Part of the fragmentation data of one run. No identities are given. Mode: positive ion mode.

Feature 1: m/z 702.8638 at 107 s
- 90.9771 (11)
- 158.9641 (18)
- 226.9514 (100)
- 294.9389 (6)
- 362.9262 (18)
- 430.9135 (5)

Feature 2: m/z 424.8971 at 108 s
- 90.9771 (75)
- 92.8883 (2)
- 131.8858 (3)
- 220.9346 (100)
- 288.9218 (50)
- 342.9943 (3)
- 386.8871 (3)

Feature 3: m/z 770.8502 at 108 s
- 158.9641 (14)
- 226.9514 (100)
- 294.9389 (8)
- 362.9262 (40)
- 430.9137 (27)
- 498.9017 (4)

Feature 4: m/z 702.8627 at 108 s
- 90.9771 (9)
- 158.9641 (15)
- 226.9514 (100)
- 294.9388 (5)
- 362.9264 (19)
- 430.9135 (5)

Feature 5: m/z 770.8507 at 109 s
- 158.9640 (13)
- 226.9513 (100)
- 242.9254 (2)
- 294.9391 (8)
- 362.9261 (45)
- 430.9135 (28)
- 498.8996 (3)

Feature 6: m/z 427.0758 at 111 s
- 98.9762 (3)
- 158.9961 (6)
- 170.9964 (8)
- 177.0070 (3)
- 182.9963 (2)
- 189.0070 (10)
- 201.0069 (11)
- 219.0176 (12)
- 223.0126 (2)
- 231.0178 (5)
- 237.0287 (5)
- 243.0177 (18)
- 247.0122 (3)
- 261.0281 (100)
- 265.0233 (14)
- 273.0272 (8)
- 279.0387 (66)
- 283.0324 (2)
- 291.0387 (20)
- 309.0475 (3)
- 321.0492 (38)
- 321.0832 (2)
- 333.0494 (4)
- 351.0594 (7)
- 381.0711 (3)
- 399.0811 (4)
- 427.0765 (18)

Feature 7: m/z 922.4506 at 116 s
- 70.0659 (8)
- 96.0812 (100)
- 272.1278 (11)
- 329.1856 (99)
- 414.1908 (12)
- 452.2061 (4)
- 509.2646 (53)

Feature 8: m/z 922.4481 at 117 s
- 70.0658 (8)
- 96.0812 (100)
- 260.1273 (2)
- 272.1283 (10)
- 329.1858 (90)
- 414.1909 (10)
- 452.2063 (5)
- 509.2649 (53)

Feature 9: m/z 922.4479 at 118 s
- 70.0658 (6)
- 96.0812 (100)
- 234.1124 (3)
- 272.1284 (9)
- 329.1858 (73)
- 414.1895 (10)
- 452.2070 (5)
- 509.2643 (46)
- 922.4469 (2)

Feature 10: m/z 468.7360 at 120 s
- 70.0658 (40)
- 96.0812 (100)
- 165.0966 (5)
- 234.1124 (16)
- 255.1350 (5)
- 260.1277 (9)
- 272.1280 (3)
- 277.0228 (6)
- 295.0338 (13)
- 329.1853 (14)
- 343.1608 (3)
- 371.6884 (6)
- 405.0706 (15)
- 414.1912 (8)
- 423.0815 (15)
- 428.2066 (15)
- 440.2068 (20)
- 440.7070 (2)
- 441.0911 (8)
- 452.2089 (3)
- 468.7360 (51)

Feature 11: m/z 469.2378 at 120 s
- 70.0658 (37)
- 96.0812 (100)
- 97.0846 (6)
- 165.0967 (4)
- 234.1126 (12)
- 255.1364 (3)
- 260.1282 (9)
- 272.1285 (3)
- 277.0216 (7)
- 295.0335 (15)
- 329.1850 (12)
- 330.1884 (3)
- 343.1607 (3)
- 405.0705 (16)
- 414.1906 (6)
- 423.0814 (13)
- 428.2062 (11)
- 429.2112 (3)
- 440.2062 (12)
- 440.7097 (7)
- 441.0911 (10)
- 452.2066 (3)
- 469.2369 (30)

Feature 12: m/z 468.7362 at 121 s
- 70.0658 (40)
- 96.0812 (100)
- 97.0846 (3)
- 165.0962 (5)
- 203.0715 (2)
- 234.1124 (15)
- 255.1373 (3)
- 260.1274 (9)
- 272.1269 (3)
- 277.0235 (4)
- 295.0339 (9)
- 329.1863 (14)
- 343.1596 (5)
- 371.6877 (3)
- 405.0707 (14)
- 414.1912 (7)
- 423.0789 (10)
- 428.2085 (11)
- 440.2069 (17)
- 440.7074 (4)
- 441.0915 (6)
- 452.2061 (4)
- 468.7360 (50)

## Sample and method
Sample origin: Areca catechu
MS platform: Orbitrap Fusion
This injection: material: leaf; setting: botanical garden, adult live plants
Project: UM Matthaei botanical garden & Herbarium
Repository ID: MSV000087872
